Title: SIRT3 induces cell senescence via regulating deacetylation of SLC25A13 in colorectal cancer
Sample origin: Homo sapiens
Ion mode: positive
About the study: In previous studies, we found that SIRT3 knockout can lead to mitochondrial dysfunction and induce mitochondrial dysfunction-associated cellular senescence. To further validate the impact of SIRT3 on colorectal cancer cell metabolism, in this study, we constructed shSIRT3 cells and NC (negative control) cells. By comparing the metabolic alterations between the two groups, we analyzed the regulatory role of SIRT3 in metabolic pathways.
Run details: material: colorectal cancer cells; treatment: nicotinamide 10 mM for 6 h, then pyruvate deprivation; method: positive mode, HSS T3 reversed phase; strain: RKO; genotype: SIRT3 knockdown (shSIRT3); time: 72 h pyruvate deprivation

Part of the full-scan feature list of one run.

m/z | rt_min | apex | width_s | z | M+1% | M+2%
798.5945 | 12.21 | 5.1e5 | 33 | - | - | -
81.2800 | 12.21 | 4.9e5 | 13 | - | - | -
785.6474 | 12.21 | 4.7e5 | 10 | - | - | -
86.9508 | 12.21 | 4.7e5 | 8 | - | - | -
79.8404 | 12.21 | 4.6e5 | 12 | - | - | -
796.5760 | 12.21 | 4.5e5 | 11 | - | - | -
140.0270 | 12.21 | 4.5e5 | 9 | - | - | -
294.2412 | 12.21 | 4.3e5 | 9 | - | - | -
186.9801 | 12.21 | 4.1e5 | 7 | - | - | -
502.4954 | 12.21 | 3.7e5 | 8 | - | - | -
437.3711 | 12.22 | 4.7e6 | 3 | 1 | 33 | -
324.3241 | 12.22 | 2.2e6 | 10 | 1 | 30 | -
812.6104 | 12.22 | 1.6e6 | 21 | 1 | 47 | 13
351.7829 | 12.22 | 1.3e6 | 16 | - | - | -
688.4868 | 12.22 | 1.2e6 | 16 | 1 | 49 | -
338.7752 | 12.22 | 7.6e5 | 14 | - | - | -
166.0855 | 12.22 | 7.4e5 | 29 | - | - | -
532.3374 | 12.22 | 6.2e5 | 6 | - | - | -
772.0722 | 12.22 | 5.8e5 | 13 | - | - | -
816.6414 | 12.22 | 5.3e5 | 15 | - | - | -
674.5074 | 12.22 | 5.1e5 | 16 | - | - | -
79.8362 | 12.22 | 4.4e5 | 11 | - | - | -
675.5105 | 12.22 | 3.7e5 | 10 | - | - | -
279.2302 | 12.24 | 2.7e6 | 4 | - | - | -
242.1525 | 12.24 | 1.9e6 | 4 | - | - | -
96.8407 | 12.24 | 1.7e6 | 10 | - | - | -
120.0251 | 12.24 | 1.5e6 | 12 | - | - | -
512.5009 | 12.24 | 1.3e6 | 4 | - | - | -
314.2857 | 12.24 | 9.3e5 | 6 | - | - | -
312.3242 | 12.24 | 7.8e5 | 11 | - | - | -
414.4282 | 12.24 | 4.7e5 | 4 | - | - | -
676.4873 | 12.25 | 3.7e6 | 45 | - | - | -
174.1269 | 12.25 | 2.8e6 | 3 | - | - | -
717.5211 | 12.25 | 2.2e6 | 20 | - | - | -
767.5362 | 12.25 | 2.2e6 | 19 | - | - | -
789.6055 | 12.25 | 2.2e6 | 22 | - | - | -
768.5843 | 12.25 | 2.1e6 | 21 | - | - | -
834.5947 | 12.25 | 2.1e6 | 25 | - | - | -
88.0758 | 12.25 | 2.0e6 | 49 | - | - | -
774.5933 | 12.25 | 1.6e6 | 14 | - | - | -
272.2205 | 12.25 | 1.3e6 | 3 | - | - | -
771.6040 | 12.25 | 1.2e6 | 20 | - | - | -
462.2954 | 12.25 | 8.6e5 | 5 | - | - | -
722.5062 | 12.25 | 8.2e5 | 11 | - | - | -
742.5689 | 12.25 | 7.9e5 | 33 | 1 | 60 | -
790.5687 | 12.25 | 7.3e5 | 22 | - | - | -
270.2776 | 12.25 | 7.2e5 | 9 | - | - | -
730.5596 | 12.25 | 7.0e5 | 10 | - | - | -
729.5559 | 12.25 | 6.7e5 | 11 | - | - | -
496.4179 | 12.25 | 6.2e5 | 9 | - | - | -
691.5397 | 12.25 | 6.1e5 | 9 | - | - | -
134.0958 | 12.25 | 5.6e5 | 6 | - | - | -
452.3921 | 12.25 | 5.6e5 | 6 | - | - | -
135.1162 | 12.25 | 4.9e5 | 8 | - | - | -
466.3265 | 12.25 | 4.8e5 | 9 | - | - | -
693.5219 | 12.25 | 4.2e5 | 11 | - | - | -
79.8375 | 12.25 | 4.1e5 | 19 | - | - | -
408.3660 | 12.25 | 3.9e5 | 8 | - | - | -
570.3521 | 12.26 | 5.7e6 | 8 | 1 | 32 | 7
832.5800 | 12.26 | 2.1e6 | 22 | - | - | -
772.6151 | 12.26 | 1.4e6 | 20 | 1 | 51 | -
303.2301 | 12.26 | 1.3e6 | 5 | - | - | -
522.3531 | 12.26 | 8.5e5 | 10 | - | - | -
818.5997 | 12.26 | 8.5e5 | 14 | - | - | -
721.5842 | 12.26 | 6.8e5 | 11 | - | - | -
680.5094 | 12.26 | 5.0e5 | 21 | - | - | -
764.5537 | 12.26 | 4.9e5 | 16 | - | - | -
352.3190 | 12.26 | 4.6e5 | 8 | - | - | -
341.2415 | 12.28 | 2.5e6 | 3 | - | - | -
760.6100 | 12.28 | 1.7e6 | 6 | - | - | -
774.5350 | 12.28 | 1.1e6 | 17 | - | - | -
346.2556 | 12.28 | 7.0e5 | 12 | - | - | -
538.5166 | 12.28 | 5.5e5 | 3 | - | - | -
534.3524 | 12.28 | 5.0e5 | 8 | - | - | -
161.1317 | 12.28 | 4.5e5 | 11 | - | - | -
346.2660 | 12.28 | 3.9e5 | 10 | - | - | -
271.2251 | 12.29 | 1.6e6 | 6 | - | - | -
764.5180 | 12.29 | 9.6e5 | 21 | - | - | -
192.0832 | 12.29 | 9.5e5 | 4 | - | - | -
175.1221 | 12.31 | 3.4e6 | 81 | - | - | -
244.2257 | 12.31 | 2.1e6 | 4 | - | - | -
385.2674 | 12.31 | 1.8e6 | 3 | - | - | -
128.1065 | 12.31 | 7.3e5 | 22 | - | - | -
242.2464 | 12.31 | 6.2e5 | 8 | - | - | -
546.3523 | 12.32 | 3.0e6 | 10 | 1 | 31 | -
228.1946 | 12.32 | 3.0e6 | 6 | 1 | 10 | -
226.1789 | 12.32 | 1.6e6 | 6 | - | - | -
244.1894 | 12.32 | 1.4e6 | 6 | - | - | -
588.3639 | 12.32 | 3.8e5 | 5 | - | - | -
270.1836 | 12.34 | 3.1e6 | 3 | - | - | -
235.1679 | 12.34 | 3.1e6 | 3 | - | - | -
144.9814 | 12.34 | 2.8e6 | 18 | - | - | -
123.0912 | 12.34 | 1.6e6 | 15 | - | - | -
164.1426 | 12.34 | 1.2e6 | 70 | - | - | -
198.1267 | 12.34 | 7.6e5 | 4 | - | - | -
172.1686 | 12.34 | 7.2e5 | 4 | - | - | -
345.1829 | 12.34 | 4.2e5 | 3 | - | - | -
300.2879 | 12.35 | 4.1e6 | 8 | - | - | -
255.2303 | 12.35 | 3.8e6 | 3 | 1 | 23 | -
612.3471 | 12.35 | 2.5e6 | 5 | 1 | 28 | -
